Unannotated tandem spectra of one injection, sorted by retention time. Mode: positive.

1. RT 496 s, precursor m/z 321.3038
321.3032 <1.000>
135.0902 <0.137>
81.0390 <0.135>
121.0816 <0.124>
207.2017 <0.102>
205.0605 <0.079>
123.0542 <0.077>
97.0319 <0.075>
120.0408 <0.075>
129.0083 <0.071>
179.1523 <0.071>
108.0606 <0.070>
163.1263 <0.070>
126.0799 <0.068>
303.2979 <0.068>
319.1883 <0.068>
84.0560 <0.066>
123.0879 <0.066>
83.0520 <0.062>
138.1071 <0.062>
247.0730 <0.058>
177.0698 <0.054>
113.0719 <0.052>
206.0539 <0.050>
305.3015 <0.050>
111.0892 <0.046>
235.1151 <0.046>
304.2965 <0.046>

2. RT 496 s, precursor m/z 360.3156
360.3163 <1.000>
80.9148 <0.080>
206.1091 <0.065>
350.2563 <0.061>
334.8931 <0.059>
219.0252 <0.058>
223.0457 <0.058>
199.9915 <0.056>
111.0399 <0.053>
213.0906 <0.053>
148.0471 <0.052>
341.2039 <0.052>
345.1338 <0.052>
149.1074 <0.048>
199.0853 <0.048>
102.9858 <0.047>
184.8701 <0.047>
95.0551 <0.044>
299.1360 <0.042>
344.0151 <0.041>
296.8763 <0.039>
303.1458 <0.039>
197.0987 <0.038>
127.0067 <0.035>
358.0429 <0.035>
301.0753 <0.033>
215.0853 <0.027>
217.0200 <0.027>
305.2259 <0.026>
353.3237 <0.024>

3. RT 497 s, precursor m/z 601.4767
601.4855 <1.000>
178.9815 <0.342>
194.9759 <0.229>
164.9632 <0.216>
180.9587 <0.131>
179.9803 <0.078>
212.9904 <0.076>
196.9870 <0.049>
436.2706 <0.049>
228.9830 <0.048>
195.9778 <0.043>
599.3033 <0.042>
599.3521 <0.040>
210.9707 <0.036>
598.4577 <0.036>
249.0618 <0.034>
166.9575 <0.031>
237.0953 <0.029>
181.9587 <0.028>
265.0589 <0.028>
245.0223 <0.028>
208.1278 <0.027>
281.0909 <0.027>
561.6578 <0.025>
435.2565 <0.024>
258.2592 <0.023>
295.0957 <0.023>
207.0440 <0.023>
449.2986 <0.022>
151.0179 <0.022>
281.1629 <0.022>
441.1271 <0.022>
214.9675 <0.021>
271.0936 <0.021>
307.1816 <0.020>
182.9869 <0.020>

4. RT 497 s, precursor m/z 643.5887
643.5849 <1.000>
136.9835 <0.760>
120.9856 <0.624>
152.9791 <0.624>
121.9899 <0.317>
118.9725 <0.285>
391.2940 <0.255>
393.2885 <0.235>
641.4731 <0.220>
601.4804 <0.203>
365.1928 <0.198>
374.2864 <0.188>
123.0158 <0.173>
138.9848 <0.173>
180.9809 <0.168>
392.3205 <0.163>
641.9412 <0.153>
164.9657 <0.151>
640.5399 <0.126>
178.9792 <0.124>
263.0803 <0.124>
109.9820 <0.114>
206.0599 <0.114>
199.0793 <0.111>
373.2810 <0.106>
166.0281 <0.104>
483.2479 <0.104>
487.4225 <0.104>
149.1089 <0.102>
473.3815 <0.102>
111.0490 <0.099>
304.0438 <0.099>
640.3320 <0.099>
355.2408 <0.097>
407.1841 <0.094>
219.0151 <0.092>

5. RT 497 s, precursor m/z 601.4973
178.9810 <1.000>
194.9775 <0.430>
164.9645 <0.347>
179.9832 <0.283>
210.9725 <0.186>
196.9949 <0.163>
180.9599 <0.147>
212.9892 <0.114>
599.4587 <0.112>
197.9967 <0.105>
228.9838 <0.103>
165.9698 <0.093>
162.9477 <0.080>
195.9770 <0.079>
182.9773 <0.074>
249.0638 <0.074>
281.0891 <0.073>
123.0179 <0.070>
263.0750 <0.070>
196.9717 <0.067>
584.7215 <0.066>
598.4111 <0.064>
121.0433 <0.060>
283.0894 <0.060>
265.0564 <0.059>
599.3391 <0.059>
563.4310 <0.055>
229.9899 <0.051>
403.1804 <0.051>
321.0899 <0.051>
135.0498 <0.047>
198.9906 <0.047>
515.0159 <0.047>
271.1188 <0.045>
517.1971 <0.045>
84.9963 <0.042>

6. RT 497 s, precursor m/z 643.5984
643.5933 <1.000>
136.9835 <0.981>
170.9927 <0.518>
120.9865 <0.494>
391.2994 <0.457>
152.9802 <0.396>
641.3093 <0.223>
178.9798 <0.211>
373.2905 <0.199>
182.9923 <0.192>
641.4886 <0.171>
154.9952 <0.166>
640.5629 <0.166>
122.9851 <0.148>
212.9888 <0.145>
121.9863 <0.136>
393.3070 <0.129>
629.4798 <0.122>
191.0511 <0.115>
184.8677 <0.112>
267.0686 <0.112>
355.1807 <0.112>
601.4918 <0.110>
124.9958 <0.103>
255.0459 <0.103>
311.1746 <0.103>
85.0348 <0.101>
104.9566 <0.101>
165.1059 <0.101>
601.9536 <0.101>
268.1084 <0.098>
293.3669 <0.098>
429.0763 <0.098>
211.0686 <0.096>
121.0329 <0.094>
138.9677 <0.094>

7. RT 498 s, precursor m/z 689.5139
689.5222 <1.000>
686.6083 <0.410>
138.9823 <0.378>
687.5320 <0.285>
389.2930 <0.253>
439.3145 <0.253>
207.1079 <0.233>
136.9792 <0.226>
433.2494 <0.219>
687.6367 <0.219>
487.1273 <0.191>
569.4608 <0.184>
399.2795 <0.181>
253.0882 <0.177>
244.1909 <0.174>
669.5758 <0.170>
687.4337 <0.170>
409.2891 <0.163>
178.1180 <0.153>
505.3699 <0.153>
573.2718 <0.153>
687.3673 <0.149>
139.9901 <0.146>
673.6584 <0.139>
233.1366 <0.135>
355.0796 <0.135>
571.1132 <0.135>
159.0155 <0.132>
289.1586 <0.132>
407.2988 <0.132>
629.4053 <0.132>
669.6249 <0.132>
178.0424 <0.128>
366.1848 <0.125>
383.1562 <0.125>
392.3496 <0.125>

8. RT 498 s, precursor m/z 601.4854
601.4840 <1.000>
178.9806 <0.458>
164.9646 <0.232>
194.9756 <0.214>
180.9643 <0.107>
228.9867 <0.079>
210.9718 <0.073>
195.9777 <0.067>
166.9615 <0.067>
179.9803 <0.066>
212.9905 <0.059>
196.9576 <0.044>
599.4553 <0.043>
435.2388 <0.040>
165.9660 <0.040>
249.0674 <0.036>
599.3188 <0.036>
196.9948 <0.034>
350.2057 <0.032>
213.9975 <0.032>
282.1051 <0.032>
599.2818 <0.032>
289.2530 <0.031>
221.0996 <0.028>
209.0580 <0.025>
239.9934 <0.025>
135.0940 <0.024>
265.0602 <0.024>
389.2178 <0.024>
433.3421 <0.024>
355.1939 <0.023>
526.4227 <0.022>
247.0034 <0.021>
269.1232 <0.021>
401.1179 <0.021>
435.2734 <0.021>

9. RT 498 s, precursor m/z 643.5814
643.5839 <1.000>
120.9865 <0.650>
136.9858 <0.456>
391.2990 <0.263>
373.2873 <0.228>
641.4810 <0.183>
178.9785 <0.159>
152.9820 <0.153>
121.9868 <0.140>
392.3012 <0.097>
640.5530 <0.095>
641.3594 <0.090>
194.9795 <0.084>
601.4871 <0.083>
624.7242 <0.080>
122.9858 <0.079>
153.9813 <0.079>
214.9724 <0.074>
394.2999 <0.071>
159.0262 <0.062>
195.0183 <0.062>
238.9848 <0.062>
138.9743 <0.060>
392.3311 <0.060>
200.8407 <0.059>
122.9094 <0.057>
255.2286 <0.054>
340.3204 <0.054>
365.1747 <0.054>
423.1793 <0.054>
625.5946 <0.054>
177.1059 <0.053>
137.0306 <0.052>
156.9921 <0.052>
267.1028 <0.052>
482.6601 <0.052>

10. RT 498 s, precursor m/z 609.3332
609.3396 <1.000>
159.0620 <0.055>
607.4614 <0.053>
607.3208 <0.052>
123.0156 <0.051>
291.1433 <0.048>
80.9148 <0.047>
607.2648 <0.044>
515.3846 <0.038>
592.5690 <0.038>
324.8769 <0.037>
277.1747 <0.035>
606.4103 <0.035>
125.0695 <0.034>
215.0572 <0.034>
351.2187 <0.034>
209.1788 <0.034>
543.2173 <0.034>
151.0198 <0.033>
169.0243 <0.033>
170.0315 <0.033>
191.0478 <0.033>
353.1332 <0.031>
139.0253 <0.030>
149.0354 <0.030>
165.0333 <0.030>
247.0221 <0.030>
262.1194 <0.030>
283.2467 <0.030>
359.3124 <0.030>
393.2114 <0.030>
537.0456 <0.030>
564.9548 <0.030>
251.1037 <0.029>
265.2042 <0.029>
435.2690 <0.029>

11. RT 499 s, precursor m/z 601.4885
601.4868 <1.000>
178.9808 <0.404>
164.9635 <0.213>
194.9767 <0.187>
180.9625 <0.099>
212.9914 <0.094>
179.9812 <0.091>
228.9796 <0.061>
196.9892 <0.059>
281.0986 <0.052>
196.9563 <0.044>
166.9635 <0.036>
178.9530 <0.034>
210.9693 <0.033>
198.9712 <0.032>
214.9651 <0.031>
249.0589 <0.030>
283.0812 <0.028>
598.5774 <0.028>
329.1499 <0.027>
165.9684 <0.026>
599.4568 <0.024>
284.0683 <0.024>
563.3839 <0.024>
197.9963 <0.023>
207.0874 <0.023>
449.2801 <0.023>
443.2042 <0.022>
429.1604 <0.022>
133.0751 <0.021>
267.0692 <0.021>
289.2487 <0.021>
351.1952 <0.021>
599.3184 <0.021>
251.1076 <0.020>
113.0688 <0.019>

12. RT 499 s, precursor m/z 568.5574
284.2814 <1.000>
311.2800 <0.886>
565.6003 <0.415>
312.3137 <0.410>
137.0338 <0.344>
282.2644 <0.339>
310.3005 <0.323>
128.9293 <0.306>
367.2008 <0.306>
565.4551 <0.306>
209.0577 <0.284>
217.1022 <0.279>
199.0758 <0.257>
111.0544 <0.251>
295.1661 <0.246>
509.3379 <0.235>
515.2664 <0.235>
563.7559 <0.235>
566.5295 <0.235>
151.0493 <0.230>
168.0478 <0.224>
521.2851 <0.224>
95.0223 <0.219>
269.1208 <0.219>
327.3339 <0.219>
153.1136 <0.208>
251.0667 <0.208>
479.2213 <0.208>
566.6155 <0.208>
267.1048 <0.202>
484.2703 <0.202>
565.4277 <0.202>
323.1013 <0.197>
339.1268 <0.197>
428.9715 <0.197>
471.4383 <0.197>

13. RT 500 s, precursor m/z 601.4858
601.4840 <1.000>
178.9799 <0.462>
164.9622 <0.183>
194.9742 <0.129>
180.9655 <0.117>
196.9924 <0.110>
179.9816 <0.077>
210.9723 <0.072>
228.9850 <0.071>
165.9662 <0.069>
212.9847 <0.069>
599.3044 <0.062>
198.9880 <0.054>
267.0779 <0.050>
250.0610 <0.044>
182.9745 <0.041>
121.0383 <0.034>
283.0995 <0.032>
211.9743 <0.031>
293.0779 <0.031>
195.9750 <0.030>
221.2163 <0.029>
263.0775 <0.029>
311.1374 <0.029>
214.9695 <0.028>
232.9789 <0.028>
197.9501 <0.027>
150.9990 <0.027>
260.1301 <0.027>
525.4249 <0.027>
137.0314 <0.026>
345.1745 <0.025>
181.9638 <0.024>
307.2746 <0.024>
153.1182 <0.024>
196.9618 <0.024>

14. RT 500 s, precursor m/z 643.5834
643.5888 <1.000>
120.9877 <0.726>
136.9829 <0.540>
170.9924 <0.241>
391.2993 <0.194>
601.4893 <0.180>
640.5745 <0.161>
138.9826 <0.150>
152.9835 <0.140>
641.3463 <0.123>
373.2899 <0.120>
228.9834 <0.111>
311.0033 <0.111>
178.9805 <0.109>
392.2968 <0.109>
180.9723 <0.101>
281.0913 <0.101>
603.5140 <0.101>
263.0791 <0.099>
238.9842 <0.089>
393.2349 <0.081>
640.3432 <0.081>
423.2339 <0.080>
118.9691 <0.079>
267.1194 <0.079>
111.0174 <0.076>
123.0526 <0.073>
154.9943 <0.073>
146.0688 <0.071>
235.1817 <0.071>
366.9156 <0.071>
137.9827 <0.069>
337.1515 <0.069>
219.1208 <0.067>
110.0916 <0.066>
207.0799 <0.066>

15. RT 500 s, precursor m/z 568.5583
568.5624 <1.000>
284.2802 <0.570>
311.2808 <0.332>
566.6308 <0.161>
283.2498 <0.153>
565.2891 <0.109>
507.3190 <0.096>
80.9146 <0.094>
197.0609 <0.094>
295.1091 <0.089>
566.5724 <0.089>
251.1097 <0.088>
266.2686 <0.086>
158.1038 <0.081>
511.9075 <0.080>
211.0799 <0.078>
125.1132 <0.075>
191.0154 <0.073>
312.2848 <0.072>
168.1302 <0.069>
209.0223 <0.069>
304.3004 <0.069>
526.2615 <0.069>
291.1699 <0.067>
366.2676 <0.067>
275.0835 <0.065>
566.3728 <0.065>
155.9655 <0.064>
533.3890 <0.064>
436.8072 <0.062>
531.4443 <0.062>
162.8858 <0.061>
267.2749 <0.059>
317.1036 <0.059>
99.0883 <0.057>
158.9994 <0.057>

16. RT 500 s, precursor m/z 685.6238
407.2944 <1.000>
685.6198 <0.478>
668.5906 <0.349>
118.9727 <0.281>
152.9805 <0.272>
136.9834 <0.264>
667.5848 <0.218>
391.3034 <0.206>
189.0551 <0.187>
409.2882 <0.183>
178.9857 <0.170>
644.5795 <0.154>
83.0575 <0.152>
120.9883 <0.150>
408.2982 <0.148>
181.0615 <0.143>
223.0771 <0.143>
392.2970 <0.117>
473.3739 <0.116>
389.2779 <0.110>
683.5401 <0.110>
643.5844 <0.106>
397.2930 <0.102>
650.5727 <0.098>
683.6066 <0.094>
286.9674 <0.092>
154.9965 <0.089>
601.6168 <0.089>
682.6017 <0.089>
109.0722 <0.087>
235.1539 <0.087>
415.3104 <0.087>
683.3515 <0.087>
323.1097 <0.085>
323.1841 <0.085>
456.3694 <0.083>

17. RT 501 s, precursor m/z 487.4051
487.4023 <1.000>
485.2691 <0.204>
485.1841 <0.175>
485.2139 <0.169>
195.1219 <0.103>
226.9379 <0.094>
168.8456 <0.090>
411.8016 <0.088>
194.0757 <0.085>
453.2057 <0.085>
469.3593 <0.085>
109.0767 <0.083>
465.0604 <0.083>
275.1123 <0.081>
306.8187 <0.079>
83.0572 <0.077>
128.0830 <0.077>
284.2206 <0.077>
401.3092 <0.077>
474.2872 <0.077>
484.4593 <0.077>
313.2697 <0.076>
203.1285 <0.074>
281.8502 <0.072>
485.3454 <0.072>
277.1571 <0.068>
297.1167 <0.068>
421.2876 <0.068>
225.0512 <0.066>
448.9767 <0.066>
163.0510 <0.064>
424.1744 <0.064>
430.1219 <0.064>
485.1203 <0.064>
485.3906 <0.064>
81.0398 <0.063>

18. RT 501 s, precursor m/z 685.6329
407.2953 <1.000>
136.9841 <0.852>
685.6312 <0.847>
408.2977 <0.557>
389.2838 <0.509>
667.5933 <0.406>
668.5914 <0.269>
643.5936 <0.261>
391.2945 <0.245>
189.0582 <0.240>
410.2883 <0.237>
682.5713 <0.237>
207.0765 <0.222>
172.9933 <0.211>
683.6094 <0.182>
667.6345 <0.179>
120.9885 <0.174>
118.9746 <0.164>
415.2993 <0.161>
152.9765 <0.156>
683.4769 <0.142>
595.5737 <0.140>
227.0757 <0.137>
282.2623 <0.137>
373.2757 <0.135>
179.1106 <0.129>
356.2480 <0.129>
644.5908 <0.129>
373.2517 <0.127>
433.3111 <0.127>
329.2159 <0.121>
390.2897 <0.121>
548.4648 <0.119>
649.5798 <0.119>
526.8901 <0.113>
411.1836 <0.111>

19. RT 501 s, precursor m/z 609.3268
283.2477 <1.000>
607.3035 <0.710>
175.0924 <0.435>
405.0403 <0.391>
371.0905 <0.384>
123.0187 <0.370>
313.1570 <0.370>
149.1178 <0.362>
240.9476 <0.362>
602.8223 <0.362>
607.5489 <0.362>
235.0368 <0.355>
139.0528 <0.341>
150.9983 <0.333>
335.1448 <0.333>
407.2161 <0.333>
137.0298 <0.326>
252.8438 <0.326>
529.4902 <0.326>
573.5291 <0.326>
592.4077 <0.326>
363.2803 <0.319>
136.0864 <0.304>
239.0390 <0.304>
275.1122 <0.304>
277.1320 <0.304>
135.0934 <0.297>
311.1360 <0.297>
389.1883 <0.297>
120.0791 <0.290>
549.3959 <0.290>
607.4036 <0.290>
137.1070 <0.283>
181.0986 <0.283>
585.9809 <0.283>
606.9673 <0.283>

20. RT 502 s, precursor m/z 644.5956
644.5916 <1.000>
136.9841 <0.671>
120.9870 <0.585>
170.9928 <0.374>
601.4879 <0.348>
391.2929 <0.319>
178.9820 <0.298>
641.4727 <0.276>
194.9744 <0.230>
152.9819 <0.189>
642.3297 <0.185>
373.2920 <0.146>
118.9720 <0.137>
392.2952 <0.130>
642.4543 <0.128>
367.1872 <0.124>
602.4973 <0.119>
210.1130 <0.115>
135.9718 <0.113>
146.8863 <0.106>
605.6724 <0.100>
641.5201 <0.093>
137.9854 <0.091>
225.0880 <0.091>
337.1033 <0.091>
455.2816 <0.091>
460.2896 <0.091>
466.0130 <0.091>
109.0575 <0.089>
623.4733 <0.089>
119.0593 <0.087>
329.1512 <0.087>
438.8397 <0.087>
133.0724 <0.085>
135.0061 <0.085>
256.9867 <0.085>

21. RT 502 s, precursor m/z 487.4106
487.4061 <1.000>
485.2789 <0.253>
123.0543 <0.234>
347.1706 <0.230>
380.9980 <0.175>
222.0143 <0.159>
445.1410 <0.159>
485.1847 <0.156>
93.0386 <0.146>
281.1307 <0.143>
174.1040 <0.136>
206.8635 <0.136>
327.0950 <0.136>
179.0505 <0.133>
255.1082 <0.127>
321.1205 <0.120>
409.9232 <0.120>
440.3984 <0.120>
221.0228 <0.117>
282.9102 <0.117>
321.0788 <0.117>
175.0109 <0.114>
364.9920 <0.114>
371.0669 <0.114>
80.9147 <0.110>
182.0612 <0.110>
233.1161 <0.110>
263.0186 <0.110>
275.2668 <0.107>
195.1561 <0.104>
369.2109 <0.104>
399.1902 <0.104>
419.8335 <0.104>
138.8839 <0.101>
149.0708 <0.101>
290.8549 <0.101>

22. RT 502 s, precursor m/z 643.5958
643.5892 <1.000>
120.9869 <0.477>
136.9850 <0.420>
391.3007 <0.279>
178.9792 <0.173>
121.9896 <0.166>
641.3464 <0.152>
641.4923 <0.147>
118.9713 <0.146>
602.4813 <0.130>
601.4809 <0.129>
210.9737 <0.125>
209.0576 <0.104>
323.1382 <0.100>
393.2928 <0.095>
641.5579 <0.092>
559.4112 <0.088>
373.2884 <0.084>
152.9814 <0.082>
154.9958 <0.080>
365.1830 <0.079>
408.2953 <0.072>
171.9975 <0.069>
137.9860 <0.063>
138.9814 <0.061>
225.0260 <0.061>
266.1222 <0.060>
311.2718 <0.060>
626.5955 <0.060>
179.1019 <0.059>
425.2031 <0.058>
640.5557 <0.058>
389.3394 <0.056>
82.9105 <0.055>
156.9762 <0.055>
170.9934 <0.055>

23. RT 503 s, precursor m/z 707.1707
707.1710 <1.000>
703.5775 <0.213>
705.5530 <0.168>
136.9889 <0.126>
705.3691 <0.125>
120.9862 <0.110>
259.2271 <0.110>
704.5632 <0.106>
346.9406 <0.090>
153.1219 <0.086>
232.1897 <0.085>
295.1511 <0.085>
704.4631 <0.083>
705.4865 <0.083>
123.0182 <0.082>
464.2763 <0.082>
329.1576 <0.078>
175.0178 <0.077>
189.1388 <0.077>
419.3072 <0.077>
626.9817 <0.077>
327.1316 <0.074>
368.9903 <0.074>
109.0328 <0.072>
191.0138 <0.072>
249.1296 <0.072>
704.0452 <0.072>
319.1491 <0.070>
326.1490 <0.070>
471.4331 <0.070>
133.0784 <0.069>
214.1014 <0.069>
294.8965 <0.069>
307.1388 <0.069>
656.6461 <0.069>
705.4512 <0.069>

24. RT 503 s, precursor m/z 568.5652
568.5670 <1.000>
284.2816 <0.390>
311.2878 <0.346>
283.2561 <0.250>
312.3128 <0.221>
566.5551 <0.134>
271.1290 <0.131>
235.1104 <0.123>
566.8047 <0.112>
126.0344 <0.107>
312.2864 <0.088>
285.2616 <0.086>
391.8123 <0.085>
109.0730 <0.083>
285.2841 <0.083>
221.0989 <0.082>
195.0880 <0.080>
282.2653 <0.074>
277.0965 <0.072>
375.1383 <0.072>
120.9869 <0.067>
139.0519 <0.064>
166.0696 <0.064>
210.0983 <0.064>
272.1047 <0.064>
520.3307 <0.064>
565.2721 <0.064>
566.6182 <0.064>
307.0271 <0.062>
347.2471 <0.062>
392.1830 <0.062>
277.1633 <0.061>
280.2848 <0.061>
298.3279 <0.061>
565.6335 <0.061>
178.0695 <0.059>

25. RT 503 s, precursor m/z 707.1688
707.1719 <1.000>
705.3766 <0.095>
705.5182 <0.068>
184.8675 <0.050>
118.9697 <0.042>
136.9826 <0.038>
692.6047 <0.038>
195.0786 <0.035>
407.3137 <0.035>
704.5754 <0.035>
125.1047 <0.033>
434.1132 <0.032>
547.6143 <0.032>
705.3235 <0.032>
241.1996 <0.030>
704.4149 <0.029>
435.1591 <0.028>
688.9678 <0.028>
393.1755 <0.027>
477.4023 <0.027>
123.0914 <0.027>
197.0657 <0.027>
372.0957 <0.027>
409.2208 <0.027>
669.2947 <0.027>
704.6240 <0.027>
213.0999 <0.026>
294.9199 <0.026>
307.1649 <0.026>
361.2555 <0.026>
450.2767 <0.026>
665.0138 <0.026>
685.4626 <0.026>
377.1112 <0.025>

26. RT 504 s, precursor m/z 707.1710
707.1700 <1.000>
705.5384 <0.056>
371.0951 <0.054>
705.4673 <0.041>
223.0519 <0.041>
447.1139 <0.036>
297.0849 <0.032>
283.0362 <0.032>
357.0558 <0.031>
355.0558 <0.028>
207.0191 <0.028>
446.1292 <0.028>
674.5798 <0.028>
267.9845 <0.027>
703.5532 <0.026>
373.0992 <0.026>
690.6202 <0.025>
311.1308 <0.025>
326.1197 <0.025>
341.0038 <0.025>
407.2965 <0.024>
704.5381 <0.024>
423.2069 <0.024>
356.0637 <0.023>
372.0913 <0.023>
431.0852 <0.022>
136.9838 <0.022>
268.9821 <0.022>
83.0538 <0.022>
703.4225 <0.021>
705.5823 <0.020>
150.0177 <0.020>
237.0636 <0.020>
479.3241 <0.020>
530.3301 <0.020>
135.0725 <0.019>

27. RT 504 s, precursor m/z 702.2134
371.0948 <1.000>
355.0597 <0.753>
207.0133 <0.687>
446.1180 <0.583>
281.0391 <0.557>
445.1127 <0.546>
225.0248 <0.491>
359.0171 <0.491>
429.0839 <0.435>
266.9845 <0.376>
372.1048 <0.369>
267.9872 <0.340>
356.0751 <0.328>
284.9994 <0.310>
299.0484 <0.281>
223.0486 <0.262>
283.0382 <0.262>
149.0211 <0.251>
300.0508 <0.236>
373.0941 <0.221>
313.1133 <0.214>
377.2213 <0.214>
447.1379 <0.203>
667.4433 <0.203>
339.1658 <0.199>
341.0053 <0.192>
225.0537 <0.184>
286.9434 <0.181>
369.1424 <0.177>
511.3912 <0.177>
222.1046 <0.173>
699.6509 <0.170>
414.8248 <0.166>
699.3878 <0.166>
503.0935 <0.162>
193.1803 <0.159>

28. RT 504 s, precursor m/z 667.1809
643.5831 <1.000>
120.9867 <0.926>
136.9850 <0.683>
429.0829 <0.556>
430.0836 <0.329>
137.9839 <0.296>
644.5923 <0.296>
225.0296 <0.267>
170.9910 <0.262>
359.0196 <0.248>
355.0528 <0.239>
373.2842 <0.215>
239.0813 <0.212>
665.5580 <0.200>
152.9796 <0.179>
281.0346 <0.179>
83.0565 <0.174>
392.2920 <0.165>
267.0766 <0.160>
121.9861 <0.157>
507.4077 <0.157>
339.2229 <0.143>
138.9786 <0.138>
242.0796 <0.138>
163.0874 <0.136>
353.2062 <0.134>
226.8663 <0.131>
651.5114 <0.129>
553.3364 <0.126>
263.1481 <0.124>
483.3057 <0.119>
431.0838 <0.117>
646.6055 <0.115>
153.0316 <0.112>
165.9991 <0.112>
664.3718 <0.112>

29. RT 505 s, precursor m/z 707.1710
707.1708 <1.000>
447.1166 <0.030>
373.0964 <0.023>
705.5367 <0.018>
225.0401 <0.017>
372.0915 <0.016>
704.5767 <0.015>
357.0572 <0.014>
446.1103 <0.014>
361.0172 <0.013>
431.0889 <0.013>
299.0628 <0.013>
343.0050 <0.013>
448.1133 <0.013>
359.0280 <0.013>
356.0535 <0.013>
371.0918 <0.011>
101.0289 <0.011>
282.0337 <0.011>
360.0257 <0.011>
703.5724 <0.010>
283.0417 <0.010>
224.0501 <0.009>
151.0138 <0.009>
281.0389 <0.009>
358.0510 <0.009>
705.3104 <0.009>
207.0151 <0.009>
223.0460 <0.009>
286.9949 <0.009>
432.0756 <0.008>
115.0469 <0.008>
703.7767 <0.008>
236.9882 <0.008>
705.4693 <0.008>
375.0845 <0.008>

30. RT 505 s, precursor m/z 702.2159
371.0902 <1.000>
355.0627 <0.636>
445.1107 <0.601>
223.0454 <0.579>
281.0363 <0.557>
299.0468 <0.422>
372.0944 <0.368>
207.0118 <0.335>
429.0872 <0.324>
266.9864 <0.298>
356.0619 <0.217>
359.0185 <0.215>
297.0708 <0.211>
225.0261 <0.204>
284.9983 <0.183>
282.0422 <0.158>
224.0520 <0.155>
373.0858 <0.152>
431.0772 <0.146>
446.1142 <0.136>
447.1108 <0.129>
298.0731 <0.115>
226.0253 <0.110>
266.0062 <0.108>
167.0335 <0.105>
268.9777 <0.104>
147.0432 <0.102>
267.9800 <0.091>
700.6337 <0.090>
357.0555 <0.088>
265.0035 <0.087>
519.1406 <0.080>
341.0070 <0.079>
699.4856 <0.078>
430.0878 <0.073>
239.0807 <0.072>

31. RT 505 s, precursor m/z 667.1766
643.5901 <1.000>
120.9865 <0.763>
430.0821 <0.732>
429.0820 <0.572>
644.5864 <0.551>
149.0217 <0.471>
341.0101 <0.414>
136.9848 <0.379>
359.0190 <0.366>
355.0598 <0.352>
360.0188 <0.309>
507.4054 <0.292>
221.0632 <0.278>
431.0882 <0.261>
445.1182 <0.245>
147.0409 <0.235>
281.0389 <0.189>
356.0719 <0.189>
665.5743 <0.183>
152.9815 <0.152>
645.6019 <0.152>
154.9967 <0.148>
363.1779 <0.146>
195.0808 <0.144>
123.9727 <0.142>
324.9720 <0.142>
391.3002 <0.142>
118.9703 <0.136>
170.9906 <0.136>
178.9815 <0.136>
665.4939 <0.128>
409.2114 <0.125>
665.4264 <0.123>
309.1650 <0.121>
325.9724 <0.115>
421.3263 <0.115>

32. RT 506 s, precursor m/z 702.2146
371.0935 <1.000>
355.0610 <0.569>
223.0470 <0.466>
445.1138 <0.437>
281.0365 <0.301>
284.9972 <0.276>
446.1189 <0.269>
429.0816 <0.268>
373.0893 <0.232>
297.0696 <0.203>
359.0215 <0.203>
447.1159 <0.203>
299.0513 <0.203>
207.0165 <0.177>
372.0920 <0.173>
341.0072 <0.171>
266.9847 <0.170>
225.0244 <0.161>
430.0848 <0.147>
167.0329 <0.138>
356.0611 <0.137>
357.0513 <0.130>
298.0695 <0.112>
149.0217 <0.101>
224.0466 <0.091>
519.1349 <0.080>
283.0331 <0.078>
702.2055 <0.078>
267.9866 <0.076>
147.0415 <0.074>
239.0816 <0.068>
190.9830 <0.067>
300.0516 <0.066>
342.0094 <0.062>
360.0166 <0.056>
265.0059 <0.053>

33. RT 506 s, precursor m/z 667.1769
429.0807 <1.000>
643.5872 <0.922>
120.9879 <0.618>
136.9851 <0.576>
644.5832 <0.407>
359.0131 <0.324>
341.0113 <0.311>
391.2999 <0.262>
355.0651 <0.260>
430.0905 <0.242>
431.0912 <0.181>
507.4073 <0.178>
665.5636 <0.178>
147.0393 <0.168>
239.0764 <0.168>
137.9838 <0.161>
360.0238 <0.149>
169.0291 <0.143>
361.0181 <0.143>
373.2906 <0.142>
445.1104 <0.136>
339.2192 <0.135>
665.5049 <0.135>
357.0540 <0.127>
152.9804 <0.122>
283.0240 <0.119>
149.0216 <0.114>
118.9715 <0.107>
383.1422 <0.107>
154.9963 <0.104>
226.0279 <0.104>
207.0083 <0.101>
266.9864 <0.100>
284.9908 <0.088>
313.1131 <0.080>
138.9832 <0.078>

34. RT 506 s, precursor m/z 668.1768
643.5897 <1.000>
644.5881 <0.543>
429.0849 <0.416>
430.0879 <0.324>
120.9876 <0.308>
391.2945 <0.245>
136.9845 <0.189>
665.5707 <0.184>
645.5869 <0.177>
666.5801 <0.155>
359.0240 <0.145>
149.0244 <0.125>
355.0587 <0.099>
665.3214 <0.091>
507.4075 <0.084>
152.9815 <0.077>
343.0031 <0.076>
666.3706 <0.076>
197.0577 <0.073>
651.3928 <0.073>
194.9747 <0.071>
170.9925 <0.070>
392.2959 <0.069>
399.1945 <0.069>
665.4551 <0.069>
221.0626 <0.067>
137.0366 <0.064>
295.0932 <0.064>
281.0393 <0.063>
664.6703 <0.062>
665.8806 <0.062>
374.2880 <0.061>
664.5862 <0.060>
180.9594 <0.059>
341.1596 <0.059>
239.1042 <0.058>

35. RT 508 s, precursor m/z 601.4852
601.4862 <1.000>
178.9805 <0.385>
164.9649 <0.173>
194.9772 <0.154>
179.9830 <0.112>
196.9973 <0.092>
180.9599 <0.083>
180.9828 <0.072>
267.0793 <0.065>
198.9738 <0.055>
195.9776 <0.055>
196.9590 <0.046>
599.3019 <0.044>
176.9648 <0.039>
599.3348 <0.038>
282.0923 <0.037>
182.9661 <0.036>
212.9872 <0.032>
250.0655 <0.032>
598.4221 <0.030>
599.4283 <0.029>
281.0906 <0.029>
181.0639 <0.025>
496.9844 <0.024>
599.2508 <0.023>
289.2511 <0.023>
395.6970 <0.022>
558.5137 <0.021>
149.0344 <0.021>
210.9796 <0.021>
115.0843 <0.020>
211.9732 <0.020>
598.5919 <0.020>
129.0531 <0.019>
181.1025 <0.019>
219.0128 <0.019>

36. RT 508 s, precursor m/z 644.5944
644.5914 <1.000>
136.9846 <0.532>
120.9869 <0.346>
391.2972 <0.282>
263.0831 <0.213>
392.2982 <0.157>
152.9804 <0.149>
170.9917 <0.140>
642.4793 <0.128>
601.4856 <0.120>
373.2848 <0.119>
393.3039 <0.112>
374.2883 <0.106>
122.9844 <0.098>
211.9748 <0.095>
394.3007 <0.086>
295.1247 <0.083>
329.1586 <0.083>
209.0657 <0.078>
237.0985 <0.078>
602.4851 <0.078>
641.4648 <0.078>
138.9776 <0.077>
247.1545 <0.076>
365.1907 <0.076>
641.5125 <0.072>
178.9810 <0.069>
180.9775 <0.069>
179.9781 <0.068>
81.0374 <0.064>
641.3439 <0.064>
569.4418 <0.061>
385.1915 <0.059>
641.3046 <0.058>
270.9941 <0.054>
309.1225 <0.054>

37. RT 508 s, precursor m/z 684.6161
684.6165 <1.000>
407.2960 <0.672>
136.9841 <0.574>
120.9862 <0.312>
152.9805 <0.262>
667.5863 <0.255>
408.2919 <0.246>
682.4859 <0.213>
391.2971 <0.193>
681.4857 <0.181>
668.5980 <0.175>
409.2976 <0.160>
389.2855 <0.150>
137.9863 <0.139>
123.0156 <0.136>
109.0725 <0.122>
170.9931 <0.119>
251.1126 <0.103>
682.6110 <0.102>
681.5720 <0.099>
630.5481 <0.088>
195.0575 <0.087>
193.1784 <0.086>
398.2851 <0.080>
153.9811 <0.078>
641.5817 <0.076>
446.1008 <0.075>
341.1461 <0.074>
175.0406 <0.071>
372.2715 <0.071>
666.5591 <0.070>
669.5932 <0.068>
439.1855 <0.065>
433.3159 <0.064>
515.2289 <0.064>
643.5945 <0.064>

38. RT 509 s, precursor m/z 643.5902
643.5886 <1.000>
120.9882 <0.502>
136.9840 <0.298>
391.2996 <0.252>
641.5928 <0.156>
641.3267 <0.151>
137.9887 <0.144>
152.9817 <0.142>
263.0789 <0.141>
408.2993 <0.116>
118.9742 <0.109>
392.2969 <0.108>
601.4788 <0.107>
121.9882 <0.098>
178.9810 <0.091>
283.2497 <0.085>
640.5953 <0.085>
641.4807 <0.083>
193.0675 <0.082>
281.0918 <0.081>
197.0576 <0.080>
194.9765 <0.075>
238.9840 <0.072>
407.2873 <0.072>
625.6027 <0.071>
195.9783 <0.069>
223.0773 <0.067>
170.9900 <0.066>
640.2877 <0.064>
602.4641 <0.063>
228.9840 <0.060>
165.9738 <0.057>
365.1871 <0.057>
373.2964 <0.055>
640.4366 <0.053>
265.0768 <0.052>

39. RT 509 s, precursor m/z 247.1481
124.0607 <1.000>
125.0630 <0.115>
206.1243 <0.045>
165.0968 <0.044>
189.0954 <0.044>
148.0616 <0.025>

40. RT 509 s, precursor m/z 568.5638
568.5650 <1.000>
284.2849 <0.460>
311.2870 <0.372>
565.6057 <0.177>
566.6154 <0.169>
283.2567 <0.167>
312.2857 <0.155>
312.3113 <0.141>
285.2797 <0.135>
279.1499 <0.127>
209.0616 <0.119>
566.5708 <0.108>
311.1431 <0.104>
282.2686 <0.094>
566.3051 <0.093>
310.2984 <0.088>
298.3383 <0.083>
252.2635 <0.074>
565.2369 <0.074>
333.8441 <0.068>
533.4937 <0.063>
223.0812 <0.058>
245.7786 <0.057>
267.0193 <0.057>
109.0751 <0.055>
389.2291 <0.055>
551.5148 <0.055>
373.0843 <0.052>
503.0915 <0.052>
250.1025 <0.051>
99.0128 <0.050>
149.0776 <0.048>
176.0565 <0.048>
237.0521 <0.048>
265.2543 <0.048>
297.1194 <0.048>

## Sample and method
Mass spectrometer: maXis
Sample: run type: blank
Data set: 20200205 FecalKit LCMS Evaluation
Tags: fecal, swabs
